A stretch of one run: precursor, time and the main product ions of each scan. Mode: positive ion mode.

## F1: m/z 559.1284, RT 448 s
Intense (33-100%):
559.1320
Faint (0-8%):
101.0563,223.0587,224.0697,225.0437,227.0421,268.9977,282.0515,283.0475,301.0595,301.0804,355.0674,356.0669,357.0802,358.0675,373.0919,374.0941,375.0998,385.2053,497.2890,505.1121,557.3062

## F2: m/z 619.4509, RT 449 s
Intense (33-100%):
117.0916,175.1323,233.1722
Moderate (8-33%):
176.1365,184.9625,204.1550,205.2049,212.0973,234.1767,291.2200,291.7109,320.7447,465.3357,559.1191,561.2057,581.1297,582.6960
Faint (0-8%):
115.0848,186.1258,262.1948,325.6952,538.7310

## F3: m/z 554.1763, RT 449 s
Intense (33-100%):
223.0629,355.0691,371.1029,372.1025
Moderate (8-33%):
207.0362,224.0600,225.0421,266.9994,281.0504,282.0505,285.0065,297.0843,298.0831,299.0597,356.0713,373.1001
Faint (0-8%):
226.0465,265.0196,268.9888,283.0274,341.0228,357.0663

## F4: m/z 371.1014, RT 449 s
Intense (33-100%):
285.0096,355.0695
Moderate (8-33%):
86.1006,113.1336,222.9334,239.1811,250.9662,267.0020,268.9782,281.0484,286.0145,287.0107,322.0734,327.7821,329.2186,335.3421,352.2939,356.0686,357.0621,369.2813,369.3188
Faint (0-8%):
265.1461

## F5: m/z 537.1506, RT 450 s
Intense (33-100%):
223.0641,267.0010,355.0672,371.1013,372.1017
Moderate (8-33%):
124.1179,207.0540,225.0517,248.9833,265.0183,281.0480,285.0075,286.0127,300.0636,356.0670,357.0629,358.0654,373.1010,445.1187,534.5137,535.3294,535.5104

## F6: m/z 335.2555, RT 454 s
Intense (33-100%):
335.2546
Faint (0-8%):
77.0058,109.0975,120.0801,137.1310,159.1081,164.9003,184.8860,197.1892,198.8996,209.0878,219.1073,221.1597,253.1891,261.2117,276.1348,292.2340,301.2368,313.2060,331.2156,333.2441,333.2800

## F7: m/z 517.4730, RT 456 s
Intense (33-100%):
444.3770,517.4710
Moderate (8-33%):
123.1152,251.0475,363.1784,364.1724,380.3488,419.2319,446.4002,475.2937
Faint (0-8%):
111.0867,112.0399,226.0626,297.1752,345.3430,378.3333,385.2725,416.3924,425.2611,445.3828,447.3978,515.3752

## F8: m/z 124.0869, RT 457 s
Intense (33-100%):
124.0869
Moderate (8-33%):
115.9636

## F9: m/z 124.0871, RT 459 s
Intense (33-100%):
124.0858
Moderate (8-33%):
123.0923
Faint (0-8%):
123.9640,124.0332

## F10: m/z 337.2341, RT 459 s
Intense (33-100%):
335.2857,337.2372
Moderate (8-33%):
103.0769,109.0987,114.0902,153.0885,157.1402,163.1442,183.1471,203.0264,251.2315,261.2166,288.0331

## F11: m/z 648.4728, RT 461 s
Intense (33-100%):
117.0913,175.1328,291.2133
Moderate (8-33%):
118.0936,169.0302,216.9973,233.1720,233.1875,234.1815,271.1939,282.7038,326.1602,339.2852,349.2477,349.2642,351.2628,370.2363,407.2987,429.2982,455.3409,463.0431,472.3320

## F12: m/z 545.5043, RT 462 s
Intense (33-100%):
545.5049
Moderate (8-33%):
472.4164,543.4921
Faint (0-8%):
84.0777,101.0594,105.0028,115.9671,123.1242,140.0719,166.0895,205.1946,265.2010,320.9225,386.2039,406.3654,407.3671,426.1915,454.4046,470.4025,542.3273,543.3270,543.3680

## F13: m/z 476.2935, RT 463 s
Intense (33-100%):
291.0815,347.1414,403.2070,459.2664
Moderate (8-33%):
85.0992,97.1038,223.1110,251.0491,263.0451,292.0776,363.1731,364.1755,394.2326,419.2266,457.3159,460.2639,473.3557,476.2969
Faint (0-8%):
221.1550,233.1497,252.0538,404.2082

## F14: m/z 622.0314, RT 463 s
Intense (33-100%):
622.0281
Moderate (8-33%):
101.0636,289.9483
Faint (0-8%):
81.0393,95.0600,212.9165,217.1490,236.1393,293.1331,329.1781,397.3155,405.3533,415.9812,431.2502,453.2661,478.0130,521.2965,543.9047,550.3185,590.4167,619.4351,619.5415

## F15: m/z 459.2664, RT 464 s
Intense (33-100%):
347.1443,403.2055,459.2637
Moderate (8-33%):
95.0823,101.0747,141.0913,151.1542,155.0895,167.0691,230.2029,291.0830,313.2378,348.1429,383.3018,399.3522,404.2012,404.2670,421.2412,428.2719,441.3501,443.3302,457.2993

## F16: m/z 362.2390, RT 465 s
Intense (33-100%):
185.0565,243.0972,273.1470
Moderate (8-33%):
186.0596,274.1510
Faint (0-8%):
95.0875,97.1016,97.1293,120.9940,123.1164,163.1473,169.1856,203.0694,226.0841,244.0985,267.2728,268.2698,273.2011,275.1576,331.1834,342.3069,362.2337

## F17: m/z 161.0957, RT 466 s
Intense (33-100%):
161.0931
Moderate (8-33%):
133.0666
Faint (0-8%):
117.9555,133.8225

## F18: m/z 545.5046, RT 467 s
Intense (33-100%):
529.3920,545.5025
Moderate (8-33%):
472.4190,530.3951
Faint (0-8%):
95.0834,105.0003,123.1162,165.1625,184.0482,271.1745,291.1987,345.2138,406.3705,407.3689,470.4053,472.3802,473.4232,499.3439,529.3387,531.3899,543.3303,543.4830

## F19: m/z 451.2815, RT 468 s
Intense (33-100%):
451.2804
Moderate (8-33%):
109.1040,110.1088,112.0843,117.0917,121.0000,121.0559,124.9018,125.0575,127.1082,151.1479,327.1865,345.1919,345.2497,347.1876,368.2026,384.2283,408.3001,415.2866,433.2982,449.2979,449.3731

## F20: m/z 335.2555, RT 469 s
Intense (33-100%):
335.2533
Moderate (8-33%):
97.0981,100.0752,153.1684,165.1522,174.0087,191.9099,317.7012,319.3051,333.3065
Faint (0-8%):
137.1324,163.1511,184.1723,292.2649,301.2925,308.9182,317.3139,320.2920,333.2058

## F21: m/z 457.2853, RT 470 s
Intense (33-100%):
345.1552,401.2186,455.2784,457.2830
Moderate (8-33%):
215.0694,289.0934,290.0994,346.1615,402.2248
Faint (0-8%):
95.0842,109.1038,129.0882,195.0735,283.2590,329.1650,343.1794,346.3358,402.2897,403.2249,417.2125,441.4305,455.3319

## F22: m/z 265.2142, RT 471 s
Intense (33-100%):
177.0892,223.1247,231.2102
Moderate (8-33%):
139.1421,211.1095,218.0651,221.9114,247.2445

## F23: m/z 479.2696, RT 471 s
Intense (33-100%):
479.2727
Moderate (8-33%):
123.0392,123.1168,139.0676,161.1109,176.1177,249.1103,290.0053,299.0604,307.9960,311.0049,361.2804,377.4271,378.2059,399.3081,420.3773,422.2762,436.9217,447.3457,476.3975,477.3134,477.4050

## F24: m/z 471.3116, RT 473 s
Intense (33-100%):
471.3102
Moderate (8-33%):
469.2912
Faint (0-8%):
85.1025,95.0844,163.1444,165.0814,177.1538,185.0730,195.1368,207.1707,214.0619,247.2274,263.0526,305.0972,330.1815,401.2490,404.9287,409.1435,417.2177,468.2728,468.4522,469.3805

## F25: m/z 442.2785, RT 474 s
Intense (33-100%):
442.2743
Moderate (8-33%):
95.0881,98.0586,105.0729,113.0934,128.9547,167.0175,184.0418,199.1317,230.8657,248.1283,266.9997,267.0705,274.1272,283.1757,296.1273,299.1096,373.2675,379.2320,382.2656,386.2505,440.3087

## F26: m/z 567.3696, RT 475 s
Intense (33-100%):
277.1783,567.3704
Moderate (8-33%):
327.1603,329.1714
Faint (0-8%):
99.0794,120.9963,149.1343,151.1475,221.1890,257.2054,278.1822,279.1836,281.1996,299.3078,313.1728,318.2088,324.0822,328.1613,371.1723,509.4214,525.3108,551.4240

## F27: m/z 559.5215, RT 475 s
Intense (33-100%):
559.5165
Moderate (8-33%):
97.1026,101.0619,123.1155,193.0149,304.0062,379.2095,486.4376,487.4345,545.3953
Faint (0-8%):
102.0954,102.9838,124.0871,173.1365,176.1089,231.0232,258.0118,421.4036,422.3974,423.3065,505.4398,518.1207

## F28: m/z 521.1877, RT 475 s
Intense (33-100%):
519.3256,521.1938
Moderate (8-33%):
123.1169,225.0436,229.1229,334.9968,464.6761,519.4415,519.4667,519.5069
Faint (0-8%):
101.0974,185.0685,229.1644,235.1390,280.1010,391.2007,405.3216,416.3878,445.3934,446.3979,447.4240,503.3815

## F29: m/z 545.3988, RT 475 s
Intense (33-100%):
177.0880,207.0993,283.1495,437.3230,472.4149,513.3784
Moderate (8-33%):
104.9983,123.1155,178.0854,253.1375,255.1990,284.1568,287.1708,329.1917,345.2119,359.2035,473.4101,474.4337,475.4271,514.3776,529.3976,543.4886

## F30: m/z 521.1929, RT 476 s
Intense (33-100%):
519.3215,519.3628,521.1896
Moderate (8-33%):
101.0734,109.0988,120.9911,123.1125,126.0791,139.1107,179.1435,279.0980,289.0176,289.1811,293.0981,326.2117,369.2111,446.3894,447.3034,447.4054,483.3267,518.4643,519.4816

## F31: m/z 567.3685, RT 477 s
Intense (33-100%):
277.1778,327.1554,567.3689
Moderate (8-33%):
193.0183,259.1670,278.1798,289.1820,291.1782,328.1547,329.1833,381.2192,511.3408,533.2488,551.4245,551.5197,564.2894
Faint (0-8%):
233.1749,251.1642,350.3057,399.9508,509.2188,565.3336

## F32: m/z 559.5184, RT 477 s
Intense (33-100%):
557.3975,559.5195
Moderate (8-33%):
123.1190,379.2086,467.7911,486.4244,488.4359,545.3896
Faint (0-8%):
101.0724,185.1232,194.1310,196.9585,211.0253,234.0832,251.0973,423.3133,442.4309,461.3202,487.4301,556.3904,557.2869,557.5134

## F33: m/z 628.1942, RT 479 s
Intense (33-100%):
355.0695,371.1021
Moderate (8-33%):
207.0312,223.0635,224.0635,225.0444,265.0184,266.9974,281.0509,282.0502,285.0085,297.0803,299.0597,356.0701,357.0670,372.1017,373.1014,445.1219
Faint (0-8%):
226.0504,268.0043,341.0184,359.0305

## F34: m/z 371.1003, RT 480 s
Intense (33-100%):
285.0071,355.0703,356.0741,371.1055
Moderate (8-33%):
131.0488,136.1154,138.1304,173.1329,201.1127,225.0387,265.0163,267.0012,268.0049,268.9772,269.0082,281.0612,299.0605,300.0626,355.2902,356.1093,357.0725,369.4277

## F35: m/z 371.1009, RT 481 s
Intense (33-100%):
93.0672,99.0855,121.9246,189.1648,215.1785,231.2159,243.9253,266.9992,285.0133,294.2922,339.3302,353.2791,355.0731,368.4330
Moderate (8-33%):
109.1001,175.1489,265.0398,268.9897,287.0023,355.2930,356.1025,369.4312

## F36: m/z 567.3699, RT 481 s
Intense (33-100%):
567.3661
Moderate (8-33%):
97.1003,102.9895,104.9993,123.1227,125.0606,211.0300,212.0325,213.0274,277.1752,281.2563,282.2972,327.1834,329.1785,363.1984,365.2154,373.2956,380.2368,498.4061,503.3096,503.3967,514.2763

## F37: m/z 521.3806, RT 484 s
Intense (33-100%):
521.3844
Faint (0-8%):
101.0724,113.0425,140.0735,175.0690,177.0866,181.0997,195.1351,281.1169,282.1151,312.1701,321.2373,329.1699,366.3331,415.0516,441.0488,473.3528,475.1451,479.3125,504.5225,519.3580,519.4952

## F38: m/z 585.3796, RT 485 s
Intense (33-100%):
583.3613,585.3763
Faint (0-8%):
117.0917,123.0794,151.1566,193.1171,242.0142,261.1775,277.1840,313.1775,315.1733,327.1622,345.1694,401.1932,417.1997,455.2375,456.2356,503.3110,543.3177,553.5604,582.3378,582.3925

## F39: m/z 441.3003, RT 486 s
Intense (33-100%):
441.2998
Moderate (8-33%):
329.1744,439.3235
Faint (0-8%):
95.0870,115.9638,199.0957,209.1494,227.0960,227.1580,241.2176,245.2274,249.2195,253.0579,271.1554,272.1682,275.1960,299.2668,383.2367,385.2780,399.2177,407.2935,421.3013

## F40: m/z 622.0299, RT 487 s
Intense (33-100%):
622.0287
Moderate (8-33%):
540.0093,619.4634,620.4361
Faint (0-8%):
117.0814,173.1287,207.2117,271.9685,289.9428,290.1820,333.2832,374.9373,390.3131,393.9658,398.9625,401.2234,403.2487,451.3083,511.3463,527.3774,538.0093,619.5450

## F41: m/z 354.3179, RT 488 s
Intense (33-100%):
313.2907,331.3022,354.3185
Moderate (8-33%):
77.0032,89.0407,101.0420,117.0542,117.0816,118.0281,125.0835,131.0830,187.1321,228.2253,331.3454,333.2989
Faint (0-8%):
97.0455,142.0702,147.0826,168.1466,202.1642,332.3039,339.0260

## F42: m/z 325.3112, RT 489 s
Intense (33-100%):
109.1029,257.2494,267.2647,268.2687,285.2801,325.3070
Moderate (8-33%):
95.0847,97.1141,111.1103,157.0300,159.1382,202.1819,215.8817,223.2107,245.1523,278.1547,282.1670,286.2841,294.0301,303.2990,323.2726

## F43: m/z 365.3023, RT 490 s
Intense (33-100%):
365.3013
Moderate (8-33%):
99.0804,135.1152,160.1182,165.1542,239.2454,345.3101,363.2813
Faint (0-8%):
135.0086,173.1336,192.1751,228.1189,233.2266,252.8761,329.3323,347.3285,363.3456

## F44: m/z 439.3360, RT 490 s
Intense (33-100%):
439.3317
Moderate (8-33%):
437.3167
Faint (0-8%):
115.9618,124.1113,147.1190,185.1588,229.1773,235.0650,249.2482,263.1949,313.1696,329.1690,350.7672,363.2991,377.3598,391.2980,397.3266,419.3580,419.4184,422.3590,436.3103,437.2784

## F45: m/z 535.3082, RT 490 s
Intense (33-100%):
123.1176,323.3649,326.1840,495.3213,533.3353,535.3116
Moderate (8-33%):
168.0062,175.9207,182.0883,250.1480,272.1570,275.1850,308.1947,312.1818,346.2446,365.3210,444.3773,471.3250,472.3370,491.3891,532.3171,533.5399

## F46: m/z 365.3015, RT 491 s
Intense (33-100%):
363.2859,365.3007
Moderate (8-33%):
109.0992,123.1159,137.1300,157.1188,179.1880,207.2122,237.2220,255.8714,261.2636,323.2920,327.3042,328.3031,330.3157,349.3177
Faint (0-8%):
112.9492,113.1306,305.2856,352.7836,355.7874

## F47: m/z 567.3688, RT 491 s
Intense (33-100%):
277.1744,567.3685
Moderate (8-33%):
120.9972,135.0779,144.0843,233.1721,246.1096,278.1793,279.1918,293.1998,313.1826,325.1400,327.1556,328.1671,379.2100,402.2127,419.2171,463.2842,523.3430,539.2185,545.3605,550.4203

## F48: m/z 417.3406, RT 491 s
Intense (33-100%):
415.3228,417.3397
Moderate (8-33%):
85.0992,100.0272,105.0016,109.0283,157.1252,167.1454,175.1448,179.1400,183.1215,188.0401,211.1142,230.1228,231.1402,233.1402,241.2209,249.1390,253.2176,288.1757,307.2617,397.3897

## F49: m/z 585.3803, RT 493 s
Intense (33-100%):
110.0713,583.3678,585.3798
Moderate (8-33%):
80.9470,95.0826,113.0731,115.0868,127.1101,243.0347,293.1784,301.2057,305.1220,305.3175,329.2009,357.1533,400.2684,401.2034,401.8501,443.2895,449.4137,473.3161,563.3690

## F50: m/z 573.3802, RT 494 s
Intense (33-100%):
101.0712
Moderate (8-33%):
123.1134,495.2954,500.4478,501.4459,571.3937,571.5138
Faint (0-8%):
99.0686,185.1110,201.1872,236.1985,249.0736,256.0065,325.3063,401.2194,434.4067,460.4516,461.3053,502.3245,531.3547,570.3493,573.3837

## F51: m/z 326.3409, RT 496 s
Intense (33-100%):
326.3393
Moderate (8-33%):
165.1651,258.8196,284.9098
Faint (0-8%):
127.1467,153.1292,176.1299,182.9488,219.8629,224.2033,245.7375,261.8955,263.8858,267.2587,269.1484,284.2915,286.2681,302.1897,309.3034,322.7831,324.1697,324.3352

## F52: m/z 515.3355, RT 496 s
Intense (33-100%):
515.3333
Faint (0-8%):
163.1478,165.0863,175.1457,195.1498,196.1363,305.1716,348.1604,361.1886,417.2469,445.2521,445.2801,469.3228,473.3061,475.0859,495.3420,495.4018,496.3681,497.3738,513.3188,513.3664,513.4395

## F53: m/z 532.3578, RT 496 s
Intense (33-100%):
361.1890,473.3208,474.3206
Moderate (8-33%):
109.0984,117.0937,120.9941,123.1143,207.2085,207.2242,210.9962,249.0686,305.1255,362.1960,417.2579,419.2344,457.2774,458.4015,474.4322,475.2981,495.2977,513.3621,529.4148

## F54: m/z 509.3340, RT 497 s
Intense (33-100%):
111.1170,117.0936,120.9946,137.0534,175.0388,195.1326,233.1702,285.1655,307.1550,309.0833,329.1714,421.0008,458.2762,461.3833,475.3419,491.0550,495.3623,507.3615,509.3335
Moderate (8-33%):
188.0761,356.9364,493.3452

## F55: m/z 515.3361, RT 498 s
Intense (33-100%):
347.1745,459.3015
Moderate (8-33%):
235.0509,291.1145,403.2383,515.3340
Faint (0-8%):
118.0972,175.1308,184.1256,233.1745,283.1350,313.1930,348.1747,395.2780,444.2662,447.2881,472.3161,496.4048,497.3895,513.3563,513.3776,513.4099

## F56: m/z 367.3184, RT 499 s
Intense (33-100%):
367.3185
Faint (0-8%):
83.0871,101.0605,117.0954,123.1137,137.1303,139.1463,141.0865,159.1124,164.0543,179.0915,182.1148,196.9748,201.1473,210.9818,214.1839,239.1631,285.2855,327.3385,347.3421,349.3476,365.2974

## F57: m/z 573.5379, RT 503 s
Intense (33-100%):
573.5344
Moderate (8-33%):
123.1152,500.4510,502.4587,571.3988
Faint (0-8%):
97.0997,127.0876,127.1055,155.1067,185.1147,193.1136,207.2128,277.1711,282.0781,290.1990,434.3960,436.4246,474.4654,475.3045,501.4530,571.3440,571.5040

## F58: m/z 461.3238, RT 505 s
Intense (33-100%):
461.3240
Faint (0-8%):
151.1448,153.1661,175.0022,205.1935,239.1007,247.1697,273.1669,277.1433,281.0549,293.1339,295.0058,299.0583,313.2441,355.0696,363.2856,378.7346,415.3482,418.3318,421.3004,459.2637,459.3633

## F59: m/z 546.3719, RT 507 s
Intense (33-100%):
241.2133,263.0818,307.1927,375.2021,431.2708,487.3350
Moderate (8-33%):
139.0101,181.1588,205.1874,319.1490,321.1011,321.2498,349.1995,407.3581,454.3984,466.4216,472.4075,474.4318,488.3386,489.2944,509.3261,543.5624

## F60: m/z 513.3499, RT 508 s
Intense (33-100%):
107.0825,109.1043,149.0788,288.1162,291.1479,333.2752,345.1653,360.2423,401.2217,457.2611,457.3014,458.2846,510.3306,511.2822,511.3495,513.3506
Moderate (8-33%):
151.1516,185.0939,227.1953,339.3433,384.2646,511.4713

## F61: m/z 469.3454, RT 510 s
Intense (33-100%):
301.1552,469.3424
Moderate (8-33%):
245.0923,302.1552
Faint (0-8%):
81.0718,83.0869,108.0813,109.1017,125.1303,167.1088,172.1294,175.1325,209.0850,281.2820,283.1382,294.3257,303.1593,426.3425,433.4631,453.4435,467.3405,467.3685

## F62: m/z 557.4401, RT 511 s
Intense (33-100%):
449.3558,486.4287,525.4242,554.3936,555.4175
Moderate (8-33%):
124.0855,163.0704,177.0861,193.0809,207.0970,207.1735,226.0882,239.1193,264.0900,283.1374,311.3065,316.1823,438.3303,451.3376,518.4721,523.4424,526.4473

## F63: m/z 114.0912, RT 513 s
Intense (33-100%):
114.0914
Moderate (8-33%):
98.0611

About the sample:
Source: Homo sapiens
Acquired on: maXis
Study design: Saliva from children with severe dental caries and caries-free children was profiled by untargeted LC-MS/MS to check whether small-molecule profiles differ with oral health status. The results were compared with biosynthetic gene clusters predicted from oral metagenomes.
Preparation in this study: Saliva extracted with methanol-water (4:1); reverse-phase C18 LC-MS/MS, positive electrospray ionisation, maXis QTOF; features processed with MZmine2 and GNPS.
Material: saliva
Clinical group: healthy, caries free
Method: C18 reverse phase, ESI positive, maXis
Extract: methanol-water (4:1)
Dentition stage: Mixed
Dataset: Children Saliva
Keywords: Saliva Childhood Caries Health
